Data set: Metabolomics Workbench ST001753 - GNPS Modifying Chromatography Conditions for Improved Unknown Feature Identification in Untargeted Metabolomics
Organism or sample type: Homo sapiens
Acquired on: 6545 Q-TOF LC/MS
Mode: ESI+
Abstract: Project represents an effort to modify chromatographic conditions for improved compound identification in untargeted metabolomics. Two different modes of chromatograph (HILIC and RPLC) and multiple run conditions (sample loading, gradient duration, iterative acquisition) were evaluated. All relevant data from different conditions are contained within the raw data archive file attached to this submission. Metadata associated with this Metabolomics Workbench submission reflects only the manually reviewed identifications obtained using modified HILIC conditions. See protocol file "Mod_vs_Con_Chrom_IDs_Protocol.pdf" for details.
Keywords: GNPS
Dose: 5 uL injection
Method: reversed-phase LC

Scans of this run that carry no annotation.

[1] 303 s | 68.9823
m/z            intensité [%]
-----------------------------
65.9652        100
41.0383        80
42.0356        67
52.9398        56
56.9653        18
65.9858        7

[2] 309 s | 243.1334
m/z            intensité [%]
-----------------------------
84.0426        100
97.0771        88
80.0486        87
99.0892        53
108.8853       34
170.8599       33
56.9629        30
86.0943        24
192.9704       24
169.0067       21
168.8661       18
173.9806       15
107.0829       5
84.0800        4

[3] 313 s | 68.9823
m/z            intensité [%]
-----------------------------
41.0395        100
42.0341        59
68.9824        5

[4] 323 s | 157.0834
m/z            intensité [%]
-----------------------------
52.9485        100
96.9379        63
83.9287        60
55.0548        46
51.9409        27
84.9620        26
97.0635        18
69.0682        17
70.0665        12
72.9846        12
56.0571        11
93.0517        11
57.9338        11
130.0680       9
84.9371        8
119.0369       5

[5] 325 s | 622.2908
m/z            intensité [%]
-----------------------------
515.4388       100
429.2301       93
447.0935       76
147.1082       71
446.7382       62
594.7045       53
265.1552       43
193.0995       43
545.6207       42
579.2060       35
563.6996       32
88.0378        31
480.1741       30
593.1565       30
574.2534       29
583.0946       27
612.7111       26
622.2958       25

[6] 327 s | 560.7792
m/z            intensité [%]
-----------------------------
560.7787       100
552.2725       11
445.8611       8
200.0365       7
521.2780       6
553.2607       5
468.9706       5
86.0939        5
175.1191       5
546.2653       4
519.2457       4
514.7493       4
483.2367       4
468.8439       3
472.2557       3
156.0775       3
510.0916       2
150.9446       2

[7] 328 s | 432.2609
m/z            intensité [%]
-----------------------------
115.0561       100
159.0827       83
203.1084       52
71.0493        5
116.0586       5
44.0495        4

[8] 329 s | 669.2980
m/z            intensité [%]
-----------------------------
669.2964       100
625.8417       22
628.2681       15
178.0914       15
341.0102       12
626.7424       11
593.0287       9
317.1361       8
492.2045       8
665.3380       7
442.1555       7
209.0294       7
582.7095       5
618.2754       5
536.8815       5
275.0969       5
610.7347       5
532.2260       3

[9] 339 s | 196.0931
m/z            intensité [%]
-----------------------------
108.0798       100
163.9565       90
154.9750       82
97.9657        71
113.9650       65
70.0491        65
178.9748       53
43.0379        44
152.0584       44
179.0681       40
147.9712       38
132.0885       27
139.0700       24
55.9350        24
134.9680       19
178.1178       19
178.0851       17
147.9263       11

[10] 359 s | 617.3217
m/z            intensité [%]
-----------------------------
617.3207       100
175.1186       3
608.8107       1
110.0717       1
609.3055       1
251.1505       1
166.0599       1
608.3160       1
234.1240       1
603.3065       1
602.3082       1
552.2657       1

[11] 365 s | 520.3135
m/z            intensité [%]
-----------------------------
86.0971        100
294.1777       61
302.8208       57
185.1662       56
472.8432       48
129.1030       45
421.2058       40
197.1668       36
464.7215       36
121.0491       35
281.0501       35
429.0807       34
215.1341       34
159.0805       32
59.0593        31
287.1162       30
402.1024       30
115.0565       29

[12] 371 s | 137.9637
m/z            intensité [%]
-----------------------------
81.9364        100
96.0454        29
94.0653        21
96.9355        20
78.9293        14
109.1024       8
83.0823        5
67.0543        5
55.9339        4

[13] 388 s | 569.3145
m/z            intensité [%]
-----------------------------
569.3133       100
178.0968       2
86.0963        1
150.1024       1
417.1987       1

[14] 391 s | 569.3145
m/z            intensité [%]
-----------------------------
569.3126       100
364.1740       22
86.0967        15
417.7213       13
150.1034       13
336.1837       12
464.2107       10
158.0927       10
152.1144       10
221.1140       10
116.0664       9
183.1462       9
366.2115       8
559.3173       8
178.0974       8
401.2801       7
244.1286       6
523.2902       6

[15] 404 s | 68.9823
m/z            intensité [%]
-----------------------------
42.0353        100
52.9394        72

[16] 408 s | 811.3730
m/z            intensité [%]
-----------------------------
811.3669       100
801.9664       42
770.5588       31
807.1636       29
802.3770       28
801.7773       27
807.7838       25
740.8802       21
768.4004       18
234.1218       17
801.5816       16
793.3715       12
499.1595       12
567.2744       11
427.1548       10
410.1320       10
726.2715       9
685.0236       9

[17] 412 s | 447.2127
m/z            intensité [%]
-----------------------------
207.0902       100
178.1294       92
139.0753       88
447.2177       78
234.0466       75
408.0882       69
351.8250       68
387.8560       67
227.0729       67
236.1028       64
357.2099       63
429.1303       63
258.0751       62
229.1091       60
189.0499       59
271.1300       58
195.1106       56
119.9540       52

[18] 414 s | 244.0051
m/z            intensité [%]
-----------------------------
171.9836       100
200.0136       36
99.0434        32
123.8894       29
184.8602       29
112.1114       25
170.8649       22
126.8769       18
207.8707       15
200.8716       14
110.8829       14
173.1051       11
149.0700       9
124.8778       8
198.1826       8
127.9874       7
174.0042       7
137.8675       6

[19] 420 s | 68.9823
m/z            intensité [%]
-----------------------------
41.0388        100
42.0340        52

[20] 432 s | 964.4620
m/z            intensité [%]
-----------------------------
964.4603       100
928.6681       64
891.9346       54
891.6699       54
955.9794       52
954.9704       50
953.3837       49
948.8083       47
960.8753       44
918.7285       44
917.4142       40
953.4599       34
457.2214       34
943.8489       33
946.2853       32
900.4866       29
243.1367       21
868.4705       19

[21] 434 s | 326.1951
m/z            intensité [%]
-----------------------------
85.0283        100
98.9842        40
183.1000       20
145.1028       19
326.1914       18
100.1099       18
251.7845       16
249.1145       16
94.0374        16
227.1753       15
262.9864       13
295.0934       11
110.0464       10
174.9931       10
252.8000       10
252.7769       9
249.8433       9
280.1602       8

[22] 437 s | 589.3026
m/z            intensité [%]
-----------------------------
589.3044       100
343.1592       28
358.1542       12
569.2078       9
464.2228       8
478.6529       7
70.0650        7
447.8636       6
549.1598       5
258.2240       4
579.7257       4
447.1227       3
414.4359       3
277.0698       3
457.7932       2
339.1294       2
465.2116       2
520.6646       2

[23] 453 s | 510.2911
m/z            intensité [%]
-----------------------------
116.0721       100
290.1671       45
142.9353       45
86.0955        43
197.1268       39
492.2357       27
252.2307       25
359.7888       25
115.9552       24
289.1597       23
446.9006       22
389.7951       21
397.0799       18
492.0852       18
372.7964       17
208.1427       17
395.2300       15
296.8911       13

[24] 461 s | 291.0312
m/z            intensité [%]
-----------------------------
245.0256       100
173.0045       30
201.0351       15
199.0198       8
246.0274       4

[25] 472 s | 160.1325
m/z            intensité [%]
-----------------------------
51.9400        100
96.9374        64
59.9306        25
97.9379        20
57.9338        15
114.1233       14
55.0542        13
97.9687        13
141.0573       12
106.0714       11
100.9568       11
99.9634        10
53.9481        10
71.9518        10
42.0353        9
85.9437        8
55.0429        8
86.9400        8

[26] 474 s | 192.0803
m/z            intensité [%]
-----------------------------
192.0798       100
165.0657       64
150.1018       37
59.9307        33
117.9692       33
81.9482        18
128.0610       17
108.0884       13
173.9239       11
73.0371        11
117.9459       8
121.0232       6
55.9316        4
131.0821       4
146.0576       4
165.1257       3

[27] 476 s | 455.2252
m/z            intensité [%]
-----------------------------
279.1949       100
455.2304       92
282.9727       35
95.0836        34
256.0983       30
211.0893       27
296.8682       25
199.0186       19
90.9771        18
351.7735       18
367.0641       14
279.1490       14
375.0867       13
249.1361       12
325.1606       12
360.0628       11
82.0398        11
408.9258       10

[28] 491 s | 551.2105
m/z            intensité [%]
-----------------------------
375.1696       100
369.1446       58
475.0066       54
58.9606        51
364.0677       35
482.0069       33
357.0711       28
375.2401       28
84.0806        27
232.9072       23
443.0692       19
488.7698       18
298.3444       17
377.1685       15
400.2022       14
453.2878       14
489.1859       14
375.1150       12

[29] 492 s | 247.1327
m/z            intensité [%]
-----------------------------
172.8612       100
156.8678       48
128.8715       47
151.0768       20
72.9381        18
96.9398        14
139.8655       11
187.1440       10
113.8820       10
145.1006       9
85.0659        9
162.9343       8
100.9309       7
173.8578       7
157.8736       7
137.0941       7
123.8672       6
201.1078       6

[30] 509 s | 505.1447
m/z            intensité [%]
-----------------------------
423.0929       100
193.9201       98
343.1331       85
113.9633       67
234.9464       36
154.9875       18
424.0891       13
202.9971       12
464.1229       10
324.9647       9
193.8911       8
282.0481       6
81.0694        6
395.7249       6
441.7995       5
265.1023       5
344.1373       5
341.1414       4

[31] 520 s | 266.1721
m/z            intensité [%]
-----------------------------
266.1707       100
161.0924       16
79.0530        16
159.8758       12
194.0790       9
105.0679       9
207.1032       8
148.0699       8
84.9564        7
110.0657       7
113.8700       6
179.0399       6
85.0814        6
181.9267       6
230.9541       5
133.0350       4
151.0367       4
220.1387       4

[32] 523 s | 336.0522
m/z            intensité [%]
-----------------------------
253.0151       100
251.0356       63
191.0136       23
207.0450       23
246.0327       15
233.0253       13
209.0255       12
202.0429       11
179.0156       11
249.0177       9
231.0088       7
254.0169       6
277.0171       6
223.0058       5
178.9774       5

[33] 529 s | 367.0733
m/z            intensité [%]
-----------------------------
241.0317       100
231.0950       72
151.1102       39
278.8519       31
335.2159       31
123.0793       30
145.0983       30
85.0254        27
167.0823       21
267.0154       21
303.7952       21
138.1310       21
324.0046       21
73.0435        20
104.1069       19
168.0543       19
264.9805       18
279.0276       18

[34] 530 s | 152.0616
m/z            intensité [%]
-----------------------------
152.0615       100
82.9339        29
67.9468        28
94.0740        16
83.9275        15
65.0374        10
79.0526        9
58.0739        7
43.0173        4
67.9688        3

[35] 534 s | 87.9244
m/z            intensité [%]
-----------------------------
43.0525        100
46.0628        96
41.0369        52
55.9536        26
72.9338        23
55.9314        22
46.9849        12
60.0775        9
42.0317        7
59.9273        4
69.9356        4
43.9619        4

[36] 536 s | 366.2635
m/z            intensité [%]
-----------------------------
366.2586       100
85.0258        72
55.0524        51
147.1113       41
161.1297       33
157.0486       27
69.0672        26
60.0786        26
322.0522       24
276.7902       21
307.1836       19
57.0310        17
144.0630       17
135.1142       17
285.1796       16
348.1624       16
242.8660       16
111.1150       15

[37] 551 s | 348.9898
m/z            intensité [%]
-----------------------------
161.0949       100
272.9824       90
163.1097       88
95.0849        72
125.0635       69
259.2013       62
181.0907       62
256.0960       61
183.1132       58
258.8551       52
127.0317       52
291.1549       46
275.1278       45
232.0952       44
186.1152       42
151.1128       39
135.0777       37
303.1939       35

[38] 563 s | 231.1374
m/z            intensité [%]
-----------------------------
84.9597        100
67.9355        23
156.8880       19
112.8994       19
189.1245       14
184.8581       13
231.1349       13
57.0695        11
171.1145       11
147.1180       9
86.0942        8
58.0661        8
74.0614        8
166.8712       7
169.9107       7
72.9355        6
117.0718       5

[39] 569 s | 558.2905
m/z            intensité [%]
-----------------------------
347.2186       100
165.0897       43
329.2084       40
348.2238       18
205.1215       13
181.0846       12
60.0813        12
539.9037       10
125.0579       10
466.7548       10
330.2066       10
273.1054       9
227.1395       9
57.0711        9
454.2613       9
177.0922       8
151.0741       8
318.0288       8

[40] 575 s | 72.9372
m/z            intensité [%]
-----------------------------
72.9369        100
55.9346        78
45.0347        12
44.0496        5
41.0388        4

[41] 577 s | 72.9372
m/z            intensité [%]
-----------------------------
72.9376        100
55.9344        61
45.0344        12
55.0545        5
41.0389        4

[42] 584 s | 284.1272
m/z            intensité [%]
-----------------------------
201.0530       100
135.0439       40
284.1271       24
210.1203       14
203.0705       10
162.8775       9
225.0818       8
171.0422       8
209.1174       7
82.0633        6
115.0529       6
211.0409       5
143.0478       5
149.0844       4

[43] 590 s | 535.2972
m/z            intensité [%]
-----------------------------
359.2542       100
360.2565       15
359.2165       11
199.0211       5
184.0700       5
281.0462       5

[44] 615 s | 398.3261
m/z            intensité [%]
-----------------------------
85.0312        100
398.3288       94
367.2259       15
60.0831        13
134.1074       11
219.2103       11
121.1034       10
127.1112       10
68.0604        9
95.0887        8
255.1606       8
170.0020       8
307.2071       7
237.2207       7
239.0408       7
144.0870       7
366.2367       6
269.1787       6

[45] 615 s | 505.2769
m/z            intensité [%]
-----------------------------
329.2477       100
505.2743       32
488.2379       8
487.2631       8
469.2267       6
413.2025       4

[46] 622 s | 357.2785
m/z            intensité [%]
-----------------------------
357.2756       100
217.1955       49
175.1481       43
247.1701       42
109.0987       41
135.1178       38
185.1290       38
220.0497       37
93.0701        35
81.0701        34
107.0872       34
61.0105        33
295.2442       33
163.1486       32
57.0695        32
103.0560       31
91.0536        31
161.1331       30

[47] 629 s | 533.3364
m/z            intensité [%]
-----------------------------
98.9849        100
211.1106       50
267.1705       33
155.0462       31
157.0997       12
493.1771       8
311.2186       7
149.1306       6
263.1961       6
177.0513       5
184.0728       5
161.0970       5
143.0146       5
387.2892       5
461.3432       4

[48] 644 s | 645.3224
m/z            intensité [%]
-----------------------------
581.2352       100
645.3271       83
295.1040       55
462.1944       29
494.2291       27
613.2722       27
478.1796       25
509.1382       24
543.9390       23
451.2661       21
304.8174       21
469.2875       20
184.0672       20
577.1822       19
416.3236       18
468.2332       18
626.9377       17
527.2910       17

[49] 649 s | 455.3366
m/z            intensité [%]
-----------------------------
401.3043       100
133.1018       98
437.3236       81
263.2373       75
109.1006       68
301.2163       63
455.3432       60
419.3133       53
81.0692        53
383.2932       51
234.1927       50
99.0803        50
157.0853       49
167.1432       49
151.1110       48
127.0753       47
251.2008       47
402.3097       47

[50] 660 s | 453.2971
m/z            intensité [%]
-----------------------------
401.3016       100
312.2639       91
259.9063       75
406.8142       74
140.0668       74
275.1956       67
204.1420       66
187.0365       64
383.2937       63
46.0653        59
184.0733       57
86.1044        56
425.2567       55
137.1273       51
125.0616       48
203.1705       47
88.9771        47
149.0920       45

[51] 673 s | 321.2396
m/z            intensité [%]
-----------------------------
121.0992       100
165.1582       88
237.1798       77
85.0992        69
261.1002       56
67.0531        49
296.0485       44
71.0474        38
185.1524       34
101.0560       33
147.1194       30
166.8708       24
114.9844       22
146.9926       21
194.9746       17
303.2500       14
267.1659       14
283.7721       7

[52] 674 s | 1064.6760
m/z            intensité [%]
-----------------------------
1064.6674      100
104.1068       15
542.3201       14
543.3258       7
520.3353       7
544.3301       6
545.3398       4
518.3168       4
521.3372       4
184.0707       3
1037.6406      2
86.0975        2
569.3309       1
519.3120       1
1049.6421      1
1049.5154      1
1039.6573      1
527.3260       1

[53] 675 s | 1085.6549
m/z            intensité [%]
-----------------------------
1085.6465      100
104.1072       33
566.3156       18
542.3202       18
518.3254       11
105.1091       4
507.2494       4
590.3133       3
1056.5682      3
86.0943        3
1062.6670      3
1063.0778      3
519.3132       3
956.5285       3
496.3364       3
483.2431       3
406.3483       3
1040.5675      2

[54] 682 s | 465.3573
m/z            intensité [%]
-----------------------------
315.2267       100
429.3344       42
337.2285       41
387.3245       37
245.1891       34
259.2119       32
383.3197       23
447.3432       18
411.3214       18
318.2905       18
430.3374       17
153.1281       17
401.3380       15
235.1685       14
375.2802       10
285.2031       9
191.1859       8
337.2624       7

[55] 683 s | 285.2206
m/z            intensité [%]
-----------------------------
242.0034       100
89.0577        100
242.9945       88
200.0395       79
143.0861       42
225.0694       39
268.1259       37
84.9369        36
143.1073       8
89.0917        6

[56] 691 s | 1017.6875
m/z            intensité [%]
-----------------------------
1017.6813      100
104.1065       24
496.3394       24
522.3505       23
1015.0670      17
504.3489       13
545.3354       12
534.3439       12
518.3218       12
879.4692       11
544.3387       11
925.4635       10
533.3433       10
184.0696       8
532.3342       7
523.3606       7
508.2002       6
571.3177       6

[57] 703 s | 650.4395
m/z            intensité [%]
-----------------------------
184.0730       100
650.4440       80
123.0810       9
416.2824       8
583.3224       8
581.1967       7
369.1667       7
604.3082       6
337.2269       5
618.1019       5
369.2171       5
228.2321       4
475.3752       4
279.2283       4

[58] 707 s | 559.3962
m/z            intensité [%]
-----------------------------
559.3964       100
523.3041       32
99.1153        15
281.2444       14
206.0520       14
237.1118       11
93.0710        11
530.2758       11
307.0324       9
155.1400       9
443.3503       8
506.3555       7
524.3717       7
389.6708       7
540.2451       7
546.3536       6
117.1114       6
262.0776       6

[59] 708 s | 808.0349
m/z            intensité [%]
-----------------------------
546.3526       100
547.3555       22
104.1069       20
487.2790       7

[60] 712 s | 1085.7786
m/z            intensité [%]
-----------------------------
546.3489       100
547.3557       43
637.4367       16
105.1092       12
917.4766       11
504.3470       11
726.2985       9
572.3730       8
639.4506       8
548.4916       8
957.4574       8
659.2811       8
573.3677       7
1063.6423      6
639.3883       6
638.4293       6
1070.1055      6
616.4695       6
